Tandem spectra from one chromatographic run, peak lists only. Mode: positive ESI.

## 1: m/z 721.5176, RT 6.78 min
[
  (101.061 8)
  (107.968 5)
  (301.041 6)
  (356.224 4)
  (370.725 6)
  (374.286 5)
  (378.832 6)
  (379.657 7)
  (381.338 7)
  (440.212 11)
  (456.174 5)
  (474.207 7)
  (479.256 7)
  (482.875 5)
  (493.168 5)
  (495.272 6)
  (496.244 6)
  (517.998 6)
  (525.299 7)
  (530.356 6)
  (572.224 6)
  (582.635 5)
  (583.197 6)
  (605.717 7)
  (607.492 5)
  (608.390 7)
  (627.461 6)
  (657.547 6)
  (665.450 5)
  (685.431 33)
  (690.150 5)
  (695.509 5)
  (718.427 7)
  (718.924 8)
  (719.917 4)
  (721.509 100)
]

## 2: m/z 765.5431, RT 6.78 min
[
  (120.984 89)
  (143.990 100)
  (145.108 72)
  (217.095 79)
  (221.119 51)
  (269.858 60)
  (287.140 85)
  (310.199 49)
  (312.847 45)
  (316.172 85)
  (374.298 74)
  (376.314 68)
  (379.917 57)
  (388.770 45)
  (395.209 57)
  (396.793 72)
  (409.158 75)
  (409.686 72)
  (417.103 75)
  (425.687 85)
  (471.027 68)
  (476.320 66)
  (491.278 47)
  (515.750 91)
  (559.681 60)
  (596.995 72)
  (657.537 60)
  (665.481 49)
  (677.477 62)
  (680.584 57)
  (682.875 83)
  (683.338 83)
  (685.439 70)
  (685.635 53)
  (686.443 74)
  (702.397 79)
]

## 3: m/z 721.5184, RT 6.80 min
[
  (102.036 16)
  (167.109 19)
  (174.874 14)
  (179.130 16)
  (184.885 15)
  (195.074 19)
  (244.890 14)
  (262.168 15)
  (311.300 17)
  (316.136 14)
  (351.118 16)
  (369.213 14)
  (388.280 14)
  (427.240 17)
  (437.229 17)
  (485.292 21)
  (490.863 14)
  (495.273 19)
  (496.262 14)
  (497.167 16)
  (522.847 15)
  (541.997 17)
  (556.301 15)
  (556.343 15)
  (560.359 17)
  (561.849 15)
  (572.761 15)
  (588.409 15)
  (633.748 14)
  (679.913 15)
  (685.434 100)
  (690.640 15)
  (691.860 15)
  (692.038 15)
  (713.698 14)
  (719.393 16)
]

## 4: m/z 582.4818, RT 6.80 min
[
  (90.929 8)
  (102.091 23)
  (115.037 9)
  (123.066 9)
  (123.112 18)
  (124.117 11)
  (128.113 9)
  (129.850 8)
  (178.087 9)
  (208.231 10)
  (223.115 9)
  (231.850 7)
  (239.935 8)
  (243.121 7)
  (274.154 7)
  (288.873 10)
  (298.309 11)
  (311.296 59)
  (312.300 11)
  (328.171 8)
  (328.330 8)
  (331.225 9)
  (368.349 100)
  (369.354 41)
  (370.365 9)
  (371.166 12)
  (374.305 9)
  (394.375 10)
  (395.375 9)
  (405.254 7)
  (406.846 9)
  (407.152 8)
  (434.785 7)
  (445.315 7)
  (461.486 13)
  (579.435 9)
]

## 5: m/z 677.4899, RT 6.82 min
[
  (107.968 23)
  (123.115 29)
  (129.993 33)
  (139.070 33)
  (173.074 30)
  (199.089 24)
  (200.110 31)
  (256.135 33)
  (260.103 26)
  (298.281 22)
  (307.118 74)
  (307.167 27)
  (309.183 31)
  (319.387 30)
  (327.081 34)
  (378.243 22)
  (383.134 30)
  (389.913 23)
  (404.818 23)
  (420.198 22)
  (439.203 78)
  (439.308 29)
  (442.229 43)
  (445.382 29)
  (475.200 24)
  (481.271 38)
  (495.259 100)
  (496.269 42)
  (506.740 25)
  (531.677 36)
  (539.271 30)
  (552.322 44)
  (568.967 25)
  (607.387 23)
  (661.831 26)
  (663.440 45)
]

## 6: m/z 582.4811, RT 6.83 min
[
  (77.023 12)
  (102.092 15)
  (107.087 13)
  (111.115 18)
  (115.039 12)
  (123.040 18)
  (123.120 15)
  (127.111 13)
  (128.105 10)
  (164.842 13)
  (177.114 12)
  (211.084 28)
  (232.918 13)
  (251.073 10)
  (259.949 10)
  (262.168 13)
  (273.141 13)
  (293.161 11)
  (311.296 49)
  (312.321 17)
  (323.200 19)
  (351.741 14)
  (367.033 13)
  (368.074 12)
  (368.354 100)
  (369.358 25)
  (370.354 17)
  (389.226 15)
  (394.371 14)
  (395.355 14)
  (446.189 10)
  (463.674 11)
  (505.822 14)
  (532.361 11)
  (579.546 12)
  (580.418 15)
]

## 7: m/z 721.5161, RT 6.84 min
[
  (160.031 22)
  (226.952 20)
  (243.149 34)
  (286.156 25)
  (295.086 20)
  (334.977 32)
  (342.221 17)
  (343.212 18)
  (344.873 17)
  (359.182 21)
  (405.351 21)
  (407.409 21)
  (407.779 31)
  (471.191 17)
  (474.883 20)
  (478.694 20)
  (495.274 40)
  (496.266 21)
  (497.262 31)
  (527.294 23)
  (541.830 21)
  (551.187 36)
  (551.234 34)
  (551.327 18)
  (552.318 24)
  (553.362 22)
  (557.306 19)
  (563.393 18)
  (593.058 29)
  (607.403 19)
  (616.991 22)
  (633.428 20)
  (663.465 24)
  (685.432 100)
  (692.007 21)
  (721.511 57)
]

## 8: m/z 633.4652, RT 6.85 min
[
  (106.074 47)
  (158.970 86)
  (242.101 54)
  (284.734 44)
  (291.232 46)
  (292.889 46)
  (301.701 44)
  (310.083 52)
  (314.864 44)
  (323.247 43)
  (358.319 43)
  (367.147 51)
  (367.269 56)
  (379.882 45)
  (383.740 44)
  (392.263 59)
  (395.696 63)
  (434.719 53)
  (437.231 100)
  (451.493 57)
  (451.874 54)
  (462.804 48)
  (466.816 44)
  (509.329 49)
  (510.915 44)
  (512.356 62)
  (518.882 46)
  (529.311 48)
  (531.355 43)
  (532.044 48)
  (559.837 44)
  (571.043 54)
  (573.681 46)
  (590.419 44)
  (624.473 43)
  (631.061 48)
]

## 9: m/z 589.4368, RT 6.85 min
[
  (95.074 77)
  (133.081 87)
  (175.090 81)
  (179.178 77)
  (188.856 67)
  (219.182 100)
  (236.137 75)
  (242.113 65)
  (252.077 79)
  (291.229 58)
  (309.200 98)
  (309.880 67)
  (311.304 79)
  (338.263 63)
  (342.880 75)
  (352.884 73)
  (363.191 62)
  (369.829 69)
  (372.217 62)
  (393.212 100)
  (420.688 67)
  (449.111 71)
  (453.292 62)
  (472.068 63)
  (476.024 71)
  (478.342 85)
  (499.375 75)
  (503.323 65)
  (523.371 75)
  (549.193 77)
  (549.466 71)
  (573.400 60)
  (580.902 56)
  (584.029 56)
  (586.629 65)
  (587.372 56)
]

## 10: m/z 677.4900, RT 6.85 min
[
  (130.993 19)
  (177.098 20)
  (179.122 24)
  (181.085 21)
  (214.822 16)
  (216.942 20)
  (248.215 19)
  (251.058 18)
  (288.985 21)
  (327.076 17)
  (353.124 20)
  (376.322 26)
  (381.428 17)
  (383.138 18)
  (384.145 15)
  (385.184 16)
  (432.117 18)
  (437.262 27)
  (439.215 25)
  (442.229 16)
  (475.161 18)
  (475.829 17)
  (494.857 16)
  (495.216 18)
  (495.262 60)
  (496.257 16)
  (551.327 36)
  (552.326 32)
  (577.023 25)
  (607.393 65)
  (608.406 19)
  (615.370 30)
  (618.109 21)
  (663.444 16)
  (675.448 18)
  (677.483 100)
]

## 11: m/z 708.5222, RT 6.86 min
[
  (121.028 25)
  (198.808 21)
  (250.178 26)
  (262.903 27)
  (279.123 23)
  (289.198 27)
  (314.719 25)
  (317.972 28)
  (321.096 20)
  (327.071 25)
  (377.199 23)
  (382.011 20)
  (383.139 40)
  (434.221 27)
  (439.210 92)
  (439.242 24)
  (440.196 27)
  (440.243 29)
  (458.251 26)
  (461.439 23)
  (495.262 100)
  (496.275 73)
  (496.861 27)
  (511.230 22)
  (512.131 20)
  (551.332 39)
  (552.320 21)
  (553.340 42)
  (607.365 26)
  (607.406 30)
  (663.453 23)
  (663.495 20)
  (664.461 21)
  (692.882 27)
  (705.332 24)
  (706.258 24)
]

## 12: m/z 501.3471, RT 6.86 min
[
  (134.098 21)
  (158.962 12)
  (159.088 13)
  (217.024 14)
  (234.976 5)
  (252.083 14)
  (269.021 11)
  (272.046 14)
  (278.239 13)
  (295.216 10)
  (309.214 10)
  (311.929 8)
  (329.160 11)
  (330.164 13)
  (350.276 12)
  (364.247 21)
  (385.188 12)
  (397.162 6)
  (433.218 12)
  (481.376 15)
  (486.270 10)
  (499.397 10)
  (501.341 100)
]

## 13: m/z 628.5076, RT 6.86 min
[
  (72.063 37)
  (89.071 85)
  (105.072 39)
  (133.083 57)
  (136.924 51)
  (177.119 67)
  (184.893 57)
  (185.886 49)
  (195.118 75)
  (250.831 60)
  (251.127 48)
  (254.215 58)
  (286.901 30)
  (293.175 43)
  (311.128 21)
  (312.780 40)
  (323.157 88)
  (345.839 15)
  (358.903 66)
  (362.229 45)
  (374.247 25)
  (429.156 48)
  (433.214 36)
  (440.740 72)
  (440.782 46)
  (449.297 33)
  (456.161 46)
  (475.156 33)
  (481.306 43)
  (498.291 34)
  (543.165 45)
  (596.806 43)
  (620.005 40)
  (624.498 52)
  (625.399 34)
  (626.386 100)
]

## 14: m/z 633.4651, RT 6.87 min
[
  (108.955 9)
  (133.987 8)
  (178.871 11)
  (199.041 7)
  (215.058 13)
  (247.240 6)
  (254.923 7)
  (278.130 6)
  (286.850 6)
  (325.023 8)
  (333.078 9)
  (353.179 7)
  (364.908 6)
  (392.818 7)
  (399.247 10)
  (407.248 9)
  (430.286 12)
  (437.224 6)
  (438.253 9)
  (440.193 9)
  (451.400 5)
  (465.904 9)
  (478.694 8)
  (524.532 5)
  (543.485 9)
  (554.715 7)
  (563.378 10)
  (567.861 5)
  (595.488 9)
  (613.194 9)
  (613.456 6)
  (620.257 4)
  (622.128 10)
  (630.081 16)
  (631.735 9)
  (633.457 100)
]

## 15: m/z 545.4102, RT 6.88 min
[
  (60.047 50)
  (111.044 83)
  (153.105 82)
  (162.980 78)
  (171.058 68)
  (189.009 60)
  (194.937 100)
  (196.039 62)
  (210.093 62)
  (227.909 53)
  (247.206 43)
  (248.205 77)
  (250.266 78)
  (266.146 73)
  (287.191 92)
  (288.230 62)
  (291.687 88)
  (328.210 60)
  (342.932 53)
  (349.162 73)
  (349.175 57)
  (349.907 47)
  (367.280 57)
  (371.231 45)
  (402.754 53)
  (406.040 72)
  (414.943 65)
  (427.804 45)
  (456.348 57)
  (464.144 68)
  (482.048 77)
  (482.533 62)
  (489.360 47)
  (523.079 55)
  (537.410 58)
]

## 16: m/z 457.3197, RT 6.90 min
[
  (91.975 77)
  (94.995 68)
  (109.100 66)
  (149.074 36)
  (159.083 36)
  (177.167 62)
  (179.001 81)
  (179.063 70)
  (203.111 83)
  (215.868 100)
  (216.099 72)
  (222.156 96)
  (260.232 51)
  (265.122 77)
  (268.268 72)
  (299.854 79)
  (319.063 53)
  (319.159 81)
  (320.145 77)
  (371.166 58)
  (376.109 83)
  (379.157 58)
  (381.082 40)
  (386.169 58)
  (415.199 53)
  (427.183 51)
  (454.216 60)
]

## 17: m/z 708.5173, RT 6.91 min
[
  (149.132 35)
  (163.061 22)
  (182.884 24)
  (253.112 25)
  (259.119 25)
  (284.825 28)
  (296.884 30)
  (312.815 26)
  (326.306 24)
  (364.038 27)
  (369.354 20)
  (373.201 24)
  (378.309 20)
  (383.138 39)
  (438.958 24)
  (440.212 100)
  (442.057 25)
  (492.470 24)
  (495.260 39)
  (496.278 57)
  (497.269 21)
  (534.636 22)
  (551.327 93)
  (552.318 46)
  (554.337 23)
  (601.648 22)
  (607.390 37)
  (607.874 20)
  (663.331 25)
  (663.443 27)
  (687.491 21)
  (705.369 25)
  (705.456 28)
  (705.492 22)
  (706.420 25)
  (706.482 26)
]

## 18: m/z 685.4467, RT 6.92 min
[
  (50.966 3)
  (131.073 3)
  (133.083 3)
  (146.093 3)
  (171.139 2)
  (179.922 4)
  (183.900 2)
  (190.056 3)
  (193.017 3)
  (202.858 2)
  (222.910 3)
  (228.947 3)
  (242.804 2)
  (246.150 2)
  (287.140 2)
  (319.173 3)
  (331.258 2)
  (349.215 2)
  (355.886 3)
  (356.096 3)
  (367.788 2)
  (384.122 2)
  (440.210 3)
  (441.204 2)
  (446.416 2)
  (447.295 2)
  (453.373 3)
  (490.784 3)
  (521.665 3)
  (539.322 3)
  (560.336 2)
  (645.239 3)
  (671.260 2)
  (682.423 2)
  (683.458 3)
  (685.438 100)
]

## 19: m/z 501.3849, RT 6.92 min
[
  (107.964 66)
  (161.014 68)
  (169.055 75)
  (177.153 75)
  (205.891 60)
  (219.954 75)
  (248.934 68)
  (258.098 62)
  (259.218 53)
  (278.213 70)
  (305.151 94)
  (314.169 58)
  (318.296 55)
  (351.936 47)
  (354.858 47)
  (356.874 72)
  (442.305 53)
  (444.119 75)
  (453.076 68)
  (462.248 60)
  (462.380 70)
  (477.550 75)
  (480.106 51)
  (483.545 100)
  (486.266 75)
  (490.475 68)
  (497.882 51)
  (499.242 85)
  (499.353 51)
]

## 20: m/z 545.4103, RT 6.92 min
[
  (132.895 67)
  (184.894 98)
  (200.143 69)
  (216.828 59)
  (216.889 67)
  (225.105 76)
  (264.063 83)
  (267.141 48)
  (282.194 65)
  (288.211 54)
  (300.168 96)
  (312.161 54)
  (313.210 59)
  (318.342 100)
  (349.193 63)
  (353.288 56)
  (376.218 69)
  (377.303 76)
  (385.157 43)
  (429.284 72)
  (447.280 52)
  (461.307 59)
  (473.336 91)
  (475.217 48)
  (481.293 57)
  (485.227 67)
  (502.301 100)
  (503.310 67)
  (519.499 54)
  (536.788 43)
  (539.669 54)
  (543.462 56)
]

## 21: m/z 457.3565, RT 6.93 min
[
  (123.117 12)
  (131.086 7)
  (135.014 7)
  (145.106 5)
  (161.029 9)
  (165.090 9)
  (177.172 9)
  (188.118 9)
  (193.042 8)
  (195.113 7)
  (205.857 5)
  (213.157 7)
  (222.132 9)
  (237.104 8)
  (239.036 7)
  (255.091 7)
  (261.125 8)
  (262.126 6)
  (266.748 9)
  (280.102 8)
  (284.083 7)
  (302.126 7)
  (303.179 6)
  (305.672 5)
  (312.179 9)
  (313.206 5)
  (331.229 5)
  (355.180 6)
  (381.268 6)
  (402.088 7)
  (419.346 7)
  (421.350 6)
  (423.862 8)
  (424.350 6)
  (430.142 8)
  (457.350 100)
]

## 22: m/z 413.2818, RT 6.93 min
[
  (109.096 48)
  (119.053 62)
  (121.101 70)
  (135.107 55)
  (137.139 47)
  (171.006 60)
  (190.017 29)
  (222.180 10)
  (250.172 61)
  (250.257 44)
  (254.199 70)
  (271.134 51)
  (288.799 48)
  (295.205 55)
  (297.100 42)
  (303.800 25)
  (315.175 14)
  (332.204 35)
  (335.265 56)
  (345.066 52)
  (371.254 26)
  (410.347 56)
  (410.383 100)
]

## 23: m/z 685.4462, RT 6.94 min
[
  (101.055 64)
  (134.093 83)
  (184.892 66)
  (202.108 98)
  (204.987 80)
  (234.165 64)
  (264.866 73)
  (282.826 68)
  (295.117 66)
  (298.316 80)
  (325.126 86)
  (353.127 64)
  (353.264 80)
  (394.133 80)
  (414.275 76)
  (474.718 68)
  (482.424 66)
  (495.263 71)
  (497.263 68)
  (510.299 69)
  (524.819 69)
  (541.177 83)
  (575.437 97)
  (604.356 68)
  (608.374 71)
  (610.428 100)
  (618.628 69)
  (621.096 76)
  (630.601 76)
  (645.436 80)
  (658.772 68)
  (663.003 93)
  (676.248 100)
  (679.452 91)
  (683.354 68)
  (683.448 95)
]

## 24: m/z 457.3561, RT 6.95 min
[
  (66.940 36)
  (69.001 80)
  (119.964 84)
  (129.986 89)
  (145.067 59)
  (196.115 100)
  (198.101 71)
  (218.193 71)
  (227.050 89)
  (241.102 55)
  (243.127 61)
  (255.180 36)
  (259.112 95)
  (273.127 62)
  (282.277 32)
  (289.059 43)
  (290.360 59)
  (295.206 66)
  (295.230 84)
  (303.855 64)
  (314.214 89)
  (318.736 86)
  (324.848 73)
  (333.260 52)
  (369.174 71)
  (387.265 59)
  (391.301 61)
  (401.202 59)
  (407.983 80)
  (414.198 57)
  (454.352 73)
  (455.260 71)
  (455.332 71)
]

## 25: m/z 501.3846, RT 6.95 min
[
  (121.109 59)
  (133.088 59)
  (134.098 44)
  (149.125 84)
  (169.052 66)
  (229.203 59)
  (229.993 85)
  (233.146 100)
  (270.869 95)
  (281.188 54)
  (284.905 67)
  (304.320 44)
  (305.161 51)
  (322.978 57)
  (330.222 67)
  (354.224 31)
  (356.779 66)
  (371.231 43)
  (383.218 77)
  (383.311 44)
  (383.416 57)
  (386.266 36)
  (413.760 51)
  (425.260 56)
  (430.216 57)
  (439.355 61)
  (444.286 52)
  (450.280 28)
  (456.195 70)
  (457.561 67)
  (458.242 26)
  (458.336 33)
  (461.375 66)
  (491.842 61)
  (498.334 48)
  (499.410 67)
]

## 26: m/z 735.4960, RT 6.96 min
[
  (99.850 86)
  (123.042 63)
  (135.005 92)
  (226.960 77)
  (230.932 96)
  (248.161 82)
  (265.177 55)
  (301.138 86)
  (304.146 63)
  (305.081 51)
  (318.849 51)
  (327.713 94)
  (330.986 61)
  (336.246 100)
  (347.298 49)
  (362.748 51)
  (375.268 57)
  (384.130 57)
  (395.244 55)
  (405.186 59)
  (421.247 96)
  (429.296 86)
  (450.310 92)
  (451.002 61)
  (451.298 57)
  (469.421 94)
  (483.111 49)
  (535.041 61)
  (580.015 77)
  (607.378 94)
  (669.404 51)
  (689.470 82)
  (689.569 67)
  (690.458 61)
  (710.575 61)
  (724.505 75)
]

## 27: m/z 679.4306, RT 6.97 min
[
  (99.084 34)
  (162.946 29)
  (219.154 27)
  (219.177 51)
  (233.881 30)
  (254.094 31)
  (275.784 28)
  (306.156 28)
  (327.077 31)
  (342.265 31)
  (353.119 36)
  (380.255 28)
  (383.136 48)
  (384.154 34)
  (398.348 28)
  (419.961 33)
  (438.890 29)
  (439.205 100)
  (440.199 28)
  (476.671 35)
  (493.450 32)
  (495.264 84)
  (496.264 46)
  (497.508 27)
  (515.310 28)
  (534.323 28)
  (551.309 40)
  (552.320 45)
  (607.380 38)
  (609.405 47)
  (643.359 28)
  (663.456 52)
  (665.480 45)
  (677.408 73)
  (677.450 57)
  (677.906 31)
]

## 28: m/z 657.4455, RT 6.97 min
[
  (61.996 13)
  (107.048 27)
  (125.070 14)
  (129.990 11)
  (149.059 24)
  (153.098 11)
  (159.081 34)
  (160.086 14)
  (161.082 12)
  (163.112 86)
  (164.112 18)
  (167.073 11)
  (197.094 13)
  (201.101 15)
  (205.120 20)
  (206.097 11)
  (219.175 21)
  (219.223 11)
  (232.098 12)
  (235.082 14)
  (259.168 29)
  (260.163 12)
  (267.126 100)
  (268.125 33)
  (269.130 15)
  (323.184 89)
  (324.185 35)
  (365.202 11)
  (415.178 29)
  (433.176 12)
  (471.238 23)
  (472.269 15)
  (527.293 31)
  (527.778 11)
  (577.381 12)
  (597.388 12)
]

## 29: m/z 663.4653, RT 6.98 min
[
  (105.873 7)
  (142.937 8)
  (149.025 8)
  (158.090 7)
  (163.114 8)
  (164.906 8)
  (184.891 7)
  (209.214 8)
  (251.047 10)
  (253.023 11)
  (254.872 7)
  (257.142 8)
  (288.149 8)
  (301.141 8)
  (307.106 16)
  (327.080 31)
  (328.079 7)
  (370.096 8)
  (383.140 48)
  (384.147 17)
  (392.956 7)
  (395.877 8)
  (439.204 54)
  (440.221 9)
  (495.264 100)
  (496.271 33)
  (497.262 8)
  (525.175 7)
  (529.484 7)
  (551.321 21)
  (552.008 8)
  (552.320 18)
  (607.382 11)
  (608.364 8)
  (661.454 7)
  (663.462 8)
]

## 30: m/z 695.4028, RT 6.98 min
[
  (109.098 22)
  (151.969 19)
  (215.137 23)
  (226.939 19)
  (231.159 22)
  (250.178 14)
  (281.091 17)
  (324.295 21)
  (327.079 14)
  (333.245 14)
  (364.136 16)
  (369.205 16)
  (402.730 25)
  (405.310 15)
  (411.149 20)
  (439.228 14)
  (467.125 19)
  (494.343 22)
  (523.279 15)
  (527.001 19)
  (531.621 17)
  (537.834 22)
  (552.322 17)
  (567.405 14)
  (579.300 15)
  (600.335 17)
  (628.148 26)
  (634.389 19)
  (646.447 16)
  (663.474 17)
  (691.430 16)
  (691.464 22)
  (692.456 100)
  (692.975 17)
  (693.487 17)
  (695.405 28)
]

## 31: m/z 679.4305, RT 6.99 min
[
  (147.117 21)
  (199.108 22)
  (219.175 20)
  (233.124 16)
  (264.105 24)
  (273.986 16)
  (276.003 18)
  (315.104 16)
  (327.080 22)
  (328.070 16)
  (350.260 16)
  (354.081 16)
  (362.816 16)
  (363.191 22)
  (364.178 17)
  (377.225 18)
  (383.140 43)
  (411.779 17)
  (439.207 64)
  (440.201 20)
  (440.410 17)
  (470.974 18)
  (495.263 100)
  (496.269 27)
  (526.823 19)
  (550.271 18)
  (551.320 55)
  (552.328 18)
  (561.820 18)
  (607.381 60)
  (608.383 35)
  (663.413 18)
  (663.534 20)
  (665.511 18)
  (676.782 20)
  (679.425 68)
]

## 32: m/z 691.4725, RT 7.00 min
[
  (101.055 23)
  (162.936 26)
  (202.167 26)
  (215.125 22)
  (222.111 30)
  (226.947 25)
  (239.781 24)
  (241.995 24)
  (257.120 22)
  (270.911 22)
  (299.944 31)
  (329.759 24)
  (333.296 35)
  (336.151 22)
  (343.219 20)
  (381.178 24)
  (408.884 24)
  (413.032 20)
  (431.802 26)
  (434.179 20)
  (439.183 19)
  (439.216 28)
  (487.271 26)
  (503.564 36)
  (527.056 22)
  (552.163 22)
  (591.425 23)
  (646.442 40)
  (654.406 30)
  (661.794 27)
  (670.995 31)
  (687.444 21)
  (688.414 31)
  (688.461 35)
  (689.435 34)
  (691.464 100)
]

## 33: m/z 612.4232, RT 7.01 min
[
  (115.954 94)
  (117.978 91)
  (133.083 100)
  (133.101 91)
  (183.002 70)
  (191.138 57)
  (192.160 75)
  (202.085 79)
  (227.155 75)
  (228.197 64)
  (242.956 64)
  (271.888 60)
  (279.156 68)
  (300.071 72)
  (300.154 77)
  (303.154 70)
  (335.192 74)
  (355.074 62)
  (366.857 60)
  (371.169 75)
  (372.167 85)
  (389.247 75)
  (421.239 79)
  (421.794 87)
  (467.676 79)
  (473.270 62)
  (509.467 79)
  (520.233 60)
  (529.453 66)
  (541.728 64)
  (545.398 92)
  (573.385 66)
  (609.332 79)
  (609.410 70)
  (609.759 77)
  (610.425 81)
]

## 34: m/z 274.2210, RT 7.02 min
[
  (83.049 4)
  (115.965 4)
  (117.029 4)
  (118.142 6)
  (120.976 5)
  (132.929 4)
  (137.096 3)
  (142.171 3)
  (144.072 4)
  (153.130 4)
  (166.839 4)
  (171.910 3)
  (174.094 3)
  (188.000 4)
  (188.104 4)
  (193.141 4)
  (194.013 4)
  (196.117 3)
  (212.872 3)
  (217.141 6)
  (229.145 4)
  (229.167 4)
  (230.151 8)
  (242.181 4)
  (243.159 6)
  (243.810 3)
  (244.090 4)
  (244.170 15)
  (245.179 10)
  (246.187 5)
  (249.136 4)
  (258.185 100)
  (259.192 29)
  (260.191 7)
  (267.193 4)
  (274.218 69)
]

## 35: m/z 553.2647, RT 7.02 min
[
  (95.011 65)
  (111.998 94)
  (115.959 60)
  (117.963 71)
  (154.050 71)
  (167.145 62)
  (173.063 84)
  (184.921 57)
  (215.032 54)
  (216.104 56)
  (216.137 79)
  (223.055 60)
  (229.161 68)
  (259.138 65)
  (276.155 68)
  (281.045 78)
  (298.350 57)
  (300.071 100)
  (312.298 62)
  (313.185 63)
  (346.983 52)
  (358.880 79)
  (381.237 67)
  (405.162 56)
  (409.037 54)
  (413.178 68)
  (418.177 63)
  (418.893 63)
  (419.187 65)
  (434.657 73)
  (478.934 63)
  (502.957 51)
  (511.406 62)
  (526.444 75)
  (551.353 57)
  (551.616 52)
]

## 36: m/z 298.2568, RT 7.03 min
[
  (115.961 31)
  (139.888 28)
  (152.146 40)
  (156.081 32)
  (166.084 60)
  (167.083 29)
  (167.861 37)
  (168.088 32)
  (169.086 32)
  (171.107 41)
  (172.115 33)
  (176.082 12)
  (178.082 40)
  (178.164 31)
  (181.034 34)
  (183.083 24)
  (184.114 52)
  (186.883 34)
  (189.858 45)
  (196.087 46)
  (198.129 45)
  (202.116 59)
  (203.898 44)
  (212.147 33)
  (213.049 32)
  (221.154 7)
  (224.157 35)
  (256.214 26)
  (282.217 23)
  (284.019 41)
  (285.137 27)
  (290.038 31)
  (296.157 36)
  (298.260 100)
]

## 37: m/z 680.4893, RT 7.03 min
[
  (76.997 26)
  (109.102 33)
  (149.076 26)
  (154.094 26)
  (188.137 27)
  (189.091 27)
  (229.124 28)
  (285.164 31)
  (292.007 27)
  (316.094 35)
  (316.182 40)
  (359.371 33)
  (363.176 31)
  (378.301 36)
  (383.142 53)
  (384.134 72)
  (385.168 27)
  (395.965 42)
  (398.885 26)
  (413.271 26)
  (439.191 64)
  (440.204 57)
  (457.280 30)
  (493.817 35)
  (495.268 99)
  (496.274 60)
  (551.325 100)
  (607.391 71)
  (608.393 57)
  (631.386 28)
  (637.391 28)
  (663.442 32)
  (663.536 28)
  (675.235 27)
  (678.954 42)
  (680.482 31)
]

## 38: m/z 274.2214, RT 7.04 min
[
  (106.064 4)
  (112.963 4)
  (131.000 3)
  (157.106 3)
  (160.068 3)
  (161.092 4)
  (169.135 3)
  (171.097 4)
  (172.113 3)
  (174.089 4)
  (174.123 5)
  (177.914 3)
  (185.116 4)
  (188.151 3)
  (190.935 4)
  (202.111 3)
  (203.125 3)
  (204.173 3)
  (207.092 3)
  (218.148 5)
  (224.229 4)
  (228.141 5)
  (230.153 18)
  (231.157 5)
  (233.243 3)
  (235.123 3)
  (242.153 8)
  (243.165 10)
  (244.169 31)
  (245.170 8)
  (246.165 3)
  (249.131 9)
  (250.150 4)
  (258.185 100)
  (259.192 32)
  (260.194 7)
]

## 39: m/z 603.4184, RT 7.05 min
[
  (54.038 39)
  (196.003 60)
  (207.064 73)
  (219.090 66)
  (234.110 40)
  (250.179 52)
  (255.778 60)
  (273.256 37)
  (301.867 39)
  (304.098 63)
  (325.261 55)
  (327.090 63)
  (332.682 69)
  (339.795 33)
  (347.187 49)
  (393.292 60)
  (399.223 43)
  (409.255 42)
  (410.165 67)
  (427.508 61)
  (433.239 34)
  (439.947 39)
  (445.806 46)
  (522.394 60)
  (542.409 46)
  (546.408 45)
  (557.403 60)
  (558.396 100)
  (563.426 42)
  (565.275 52)
  (565.388 76)
  (568.526 43)
  (600.394 57)
  (601.460 69)
  (601.512 45)
  (601.678 43)
]

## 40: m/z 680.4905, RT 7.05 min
[
  (144.931 23)
  (231.756 17)
  (245.819 19)
  (280.088 21)
  (289.134 22)
  (293.206 18)
  (325.225 19)
  (327.071 35)
  (327.926 19)
  (363.181 21)
  (377.168 20)
  (383.146 45)
  (384.130 18)
  (420.243 23)
  (429.226 17)
  (439.197 58)
  (440.196 31)
  (450.876 21)
  (495.274 100)
  (495.314 26)
  (496.275 24)
  (497.267 18)
  (551.338 57)
  (552.051 26)
  (582.669 19)
  (597.389 21)
  (607.398 36)
  (607.457 22)
  (608.397 19)
  (635.443 24)
  (648.332 18)
  (657.441 22)
  (663.422 18)
  (663.452 27)
  (677.477 27)
  (678.489 19)
]

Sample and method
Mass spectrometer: maXis
Study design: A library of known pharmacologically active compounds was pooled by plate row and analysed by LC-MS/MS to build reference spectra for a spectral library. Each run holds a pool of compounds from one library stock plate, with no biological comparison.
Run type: standard
Extract: methanol
Dose: 10 µM
Dataset: NIH Pharmacologically Active Library
